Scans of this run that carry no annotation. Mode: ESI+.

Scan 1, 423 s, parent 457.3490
high: 457.350
low: 109.099 118.082 125.094 147.118 157.093 160.090 165.164 173.133 176.088 191.103 207.078 231.176 237.159 307.232 399.025 399.288 419.308 437.318 439.348 441.191 455.325

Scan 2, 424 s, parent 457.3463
high: 457.346
low: 116.062 125.101 137.132 205.192 225.065 229.194 234.986 243.104 245.225 253.066 260.132 281.246 299.142 413.331 421.313 423.347 431.397 438.303 441.351 455.312 455.341

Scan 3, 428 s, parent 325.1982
high: 325.197
low: 109.077 109.097 113.957 123.087 169.046 186.213 193.164 215.152 223.084 226.072 241.087 249.257 270.151 278.204 281.259 287.289 291.171 291.260 307.245 308.194 309.263

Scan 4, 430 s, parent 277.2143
high: 277.213
low: 99.045 170.937 225.150 231.117

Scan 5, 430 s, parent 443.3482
high: 111.045 121.101 142.087 149.051 169.103 173.095 189.097 202.120 233.106 251.177 275.132 276.164 285.122 311.211 399.350 401.277 401.371 409.323 427.324 427.371 441.295 441.360

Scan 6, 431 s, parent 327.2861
high: 325.199 325.267
mid: 93.070 97.095 121.061 167.147 175.144 189.171 191.170 213.101 239.046 253.087 263.285 273.191 292.143 309.280 310.277 325.152
low: 257.991 270.129 281.269 291.264

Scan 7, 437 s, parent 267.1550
high: 267.154
mid: 157.106 203.133 209.078 233.186 249.156 249.205 251.234
low: 247.221 247.762 265.252

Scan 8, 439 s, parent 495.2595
high: 479.392
mid: 134.082 135.115 177.113 189.124 195.123 223.147 233.121 330.306 384.159 385.155 439.195 441.185 441.216 442.223 444.342 459.370 475.315 476.329 479.293 480.412 493.345

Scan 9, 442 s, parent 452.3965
high: 97.104 133.086 435.355 450.326
mid: 101.056 127.064 155.050 158.114 169.073 169.126 177.104 179.137 188.120 190.180 195.132 225.115 245.156 247.210 258.228 271.079 395.126 436.340

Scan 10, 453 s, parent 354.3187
high: 101.089 109.105 111.095 155.027 161.104 179.151 184.079 239.240 245.120 266.273 267.115 283.242 291.299 313.274 325.282 331.283 332.304 335.299 336.177 349.299 352.239 354.321

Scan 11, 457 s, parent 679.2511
high: 337.107 365.134
mid: 338.111 366.147 367.135 677.427 677.447
low: 95.084 157.118 165.125 184.129 240.061 263.233 325.119 365.044 423.284 479.328 493.315 659.417 675.367 677.295 677.369

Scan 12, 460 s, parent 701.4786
high: 184.074 701.481
low: 177.167 184.032 191.024 192.117 207.136 243.025 263.149 267.151 281.176 309.292 313.121 378.132 397.213 517.349 561.473 563.503 663.547 664.404 683.446 698.516

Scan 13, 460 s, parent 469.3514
high: 453.321 469.350
mid: 109.105 125.062 147.117 162.146 173.137 175.085 191.177 199.154 247.099 255.153 280.170 309.276 403.312 411.334 416.363 425.344 426.346 449.375 454.328 467.374

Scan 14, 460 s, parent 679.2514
high: 337.106 365.135
mid: 365.079 366.136
low: 309.277 337.049 338.112 367.145

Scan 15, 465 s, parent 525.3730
high: 525.373
mid: 523.315 523.348
low: 93.068 101.059 147.080 177.060 181.088 189.154 196.131 197.156 203.149 208.113 212.129 231.177 267.100 279.206 304.139 328.253 409.341 465.333 522.330

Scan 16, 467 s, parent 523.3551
high: 521.315 521.345 523.351
mid: 175.103 202.130 217.161 267.132 297.206 329.218 337.044 344.193 448.287 497.682 520.283 520.360
low: 109.066 186.784 223.137 251.098 309.281 310.274 465.338

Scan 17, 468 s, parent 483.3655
high: 483.367
low: 93.069 107.089 125.099 138.129 153.082 171.103 187.132 189.112 222.226 227.127 239.230 263.182 279.110 302.848 325.277 445.362 446.295 480.287 480.352 480.407 481.332

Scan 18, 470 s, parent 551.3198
high: 551.318
mid: 95.087 121.022 265.205 549.340
low: 121.089 185.128 211.076 228.913 265.260 282.112 323.186 339.118 376.189 407.316 449.212 452.278 477.212 477.260 492.535 496.207 549.427

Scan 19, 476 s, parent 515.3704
high: 515.366
mid: 95.086 135.110 187.145 189.170 191.181 203.172 205.186 217.189 233.158 241.144 247.162 255.217 395.323 437.340 455.361 512.429 513.327 513.356 513.409 513.428
low: 205.163

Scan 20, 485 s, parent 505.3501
high: 505.349
mid: 215.113 341.298 489.362
low: 133.096 181.050 205.088 229.198 331.218 349.261 389.258 435.325 437.347 450.177 456.388 462.309 485.316 489.297 491.441 502.407 503.264 503.363

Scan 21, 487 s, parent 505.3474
high: 505.349
low: 97.052 147.848 199.133 249.119 267.144 279.225 293.180 305.165 311.275 333.287 345.334 409.352 443.384 463.345 463.378 464.282 464.375 473.307 481.353 482.374 503.399

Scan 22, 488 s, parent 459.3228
high: 411.359 439.360 457.364
mid: 95.078 107.085 179.145 181.150 191.178 199.130 203.169 221.133 231.132 239.110 243.213 283.186 289.219 294.222 383.315 393.259 393.353 440.353 457.321

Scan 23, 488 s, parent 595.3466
high: 187.152 195.098 203.145 231.064 249.173 275.207 291.238 315.070 329.209 349.259 373.094 424.358 425.215 431.265 435.354 437.280 463.280 483.205 539.206 559.330 575.417 592.448

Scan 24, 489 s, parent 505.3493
high: 505.352
mid: 127.071
low: 123.122 181.125 191.138 201.012 210.162 249.148 251.132 251.153 278.218 341.142 425.388 463.340 466.378 469.344 481.330 488.395 489.369 503.228 503.356 503.421

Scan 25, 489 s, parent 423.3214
high: 180.983 423.322
mid: 95.088 181.098 190.164 200.156 221.058 221.150 243.215 253.110 269.230 270.241 271.258 286.256 325.271 365.135 367.186 369.311 380.272 405.354 407.334 421.384

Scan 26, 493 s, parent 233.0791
high: 110.109 187.198

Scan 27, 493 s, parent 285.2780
high: 285.274
mid: 125.140 173.147 268.236
low: 112.967 282.281

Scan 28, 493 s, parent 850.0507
high: 808.005
mid: 110.137 135.064 190.138 191.072 231.083 245.945 273.145 287.259 365.122 432.916 449.061 537.402 543.940 544.311 632.583 655.904 675.977 809.018 846.586 847.556 848.143

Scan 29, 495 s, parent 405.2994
high: 106.038 165.167 173.134 179.112 189.165 211.118 253.169 333.244 403.305 403.349 405.304

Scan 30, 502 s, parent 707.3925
high: 175.133 707.395
mid: 117.091 157.110 184.073 233.175 365.116 367.271
low: 115.075 176.137 178.136 219.211 251.200 291.227 395.367 416.822 425.315 505.281 577.234 651.339 704.486 705.377

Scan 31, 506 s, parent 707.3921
high: 707.398
mid: 297.024 365.138 613.346 651.276 651.338
low: 115.075 177.025 184.074 207.030 225.025 233.172 305.136 315.034 316.040 321.247 365.098 558.318 579.269 606.335 705.320 705.532

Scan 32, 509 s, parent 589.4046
high: 589.409
mid: 333.146 586.417
low: 183.146 189.112 248.099 255.238 257.154 303.275 309.148 337.097 401.263 409.355 412.376 438.260 505.493 507.281 527.452 552.448 569.452 587.392 587.424

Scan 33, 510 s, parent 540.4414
high: 126.097 129.059 143.108 148.073 163.072 167.078 174.114 183.094 207.100 247.084 282.271 295.225 296.162 351.313 378.382 397.292 483.348 521.336 522.438 522.471 537.411 538.263

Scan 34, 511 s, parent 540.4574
high: 111.087 143.114 163.083 171.104 174.094 174.105 223.094 229.098 239.158 263.174 281.283 282.277 329.231 384.395 410.346 411.273 522.424 522.483 523.367 523.460 524.461 538.518

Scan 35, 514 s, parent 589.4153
high: 118.090 183.112 261.119 271.212 277.184 289.155 289.212 309.208 310.304 317.161 333.170 335.148 378.296 409.350 411.344 417.281 523.459 562.481 573.418 586.403 587.371 587.473

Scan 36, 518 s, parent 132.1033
high: 132.102
mid: 86.096 87.104 90.054

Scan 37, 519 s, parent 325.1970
high: 325.201
mid: 172.164 203.178 214.210
low: 98.129 137.088 194.815 197.964 246.260 307.285 323.181

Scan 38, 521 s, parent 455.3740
high: 143.076
mid: 98.072 113.060 119.082 125.058 126.068 137.135 149.134 161.078 185.093 203.174 230.191 271.106 275.266 298.170 313.298 353.264 408.268 436.367 437.387 453.366
low: 215.187

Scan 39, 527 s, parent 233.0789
high: 233.079
low: 230.966

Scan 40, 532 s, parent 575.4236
high: 97.100 143.106 183.101 310.260 317.091 317.166 337.111 365.154 573.412
mid: 125.075 125.091 191.139 261.104 261.126 277.221 310.345 319.183 323.289 338.054 382.228 415.208 573.464

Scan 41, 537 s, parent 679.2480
high: 337.105 365.134 663.451
mid: 366.138 383.133 551.323 664.462
low: 105.033 129.090 183.091 327.091 338.094 338.347 367.153 439.210 495.258 607.360 607.402 661.502 676.441 676.476 677.460

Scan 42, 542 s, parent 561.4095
high: 561.403
mid: 183.093 193.153 209.119 255.225 259.169 260.232 262.242 447.302 502.306 543.509
low: 185.143 263.232 275.126 289.125 301.241 311.202 326.209 334.337 345.326 500.738 558.469

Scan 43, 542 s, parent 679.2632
high: 337.111 365.132
mid: 337.080 366.111 366.142 677.471 677.504
low: 165.093 231.132 267.126 291.200 296.038 313.313 320.235 338.064 338.103 367.141 551.296 662.509 663.394 663.456 675.461

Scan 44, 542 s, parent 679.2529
high: 337.107 338.099 365.127
mid: 115.029 175.134 267.124 365.069 366.131 676.505
low: 195.111 217.151 223.070 237.132 243.099 315.283 327.305 364.954 367.140 381.220 398.273 663.474 676.430

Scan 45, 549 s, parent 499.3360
high: 123.119 139.080 171.083 215.109 243.089 292.159 366.100 374.312 479.306 479.399 496.366
mid: 177.022 216.114 261.146 367.946 408.792 463.486 465.385 486.145 496.829 497.303 497.451

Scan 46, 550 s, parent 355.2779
high: 248.056 266.998 313.310 335.325 337.152 353.132
mid: 347.789

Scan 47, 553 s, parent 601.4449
high: 317.146 317.177 411.368 413.375
mid: 97.104 169.087 177.089 261.084 280.213 297.230 311.280 318.168 319.195 321.178 365.136 366.061 379.342 406.402 411.318 412.364 598.475
low: 292.227

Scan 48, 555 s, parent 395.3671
high: 395.362
mid: 105.066 133.102 241.202
low: 85.105 108.087 109.100 143.076 145.066 145.102 151.098 157.100 159.116 187.145 199.127 199.148 226.176 227.188 255.215 290.296 297.258 337.111

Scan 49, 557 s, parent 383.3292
high: 383.328
mid: 109.105 110.107 115.062 173.117 201.127 325.348 360.812 367.253 381.345
low: 255.811 358.411

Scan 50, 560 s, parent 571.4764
high: 411.363 412.360
mid: 413.374
low: 221.151

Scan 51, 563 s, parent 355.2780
high: 100.077 123.102 173.085 221.990 239.771 331.030 353.175
mid: 128.063

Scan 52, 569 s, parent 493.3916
high: 493.387
mid: 381.262
low: 171.126 199.153 223.128 269.126 270.090 290.793 301.797 303.196 325.816 339.223 381.159 381.217 382.167 382.243 382.283 450.892 487.808 489.741 489.810 491.377

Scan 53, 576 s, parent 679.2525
high: 337.103 365.135
mid: 366.141
low: 283.266 337.049 338.117 366.271 367.138 676.612 677.519

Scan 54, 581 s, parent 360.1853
high: 163.077
mid: 163.052
low: 222.778 285.919 345.713 346.970

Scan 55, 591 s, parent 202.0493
high: 202.052
low: 127.868

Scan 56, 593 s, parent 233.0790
high: 233.081
low: 88.001 140.929 176.069 200.185

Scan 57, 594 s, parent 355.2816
high: 355.281
mid: 222.057 233.084 312.991 353.204
low: 310.302

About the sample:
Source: Homo sapiens
Instrument: maXis
Clinical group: deceased
Treatment: decomposition of donor body outdoors
Method: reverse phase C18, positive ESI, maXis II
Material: skin swab
Extract: 80% methanol
Data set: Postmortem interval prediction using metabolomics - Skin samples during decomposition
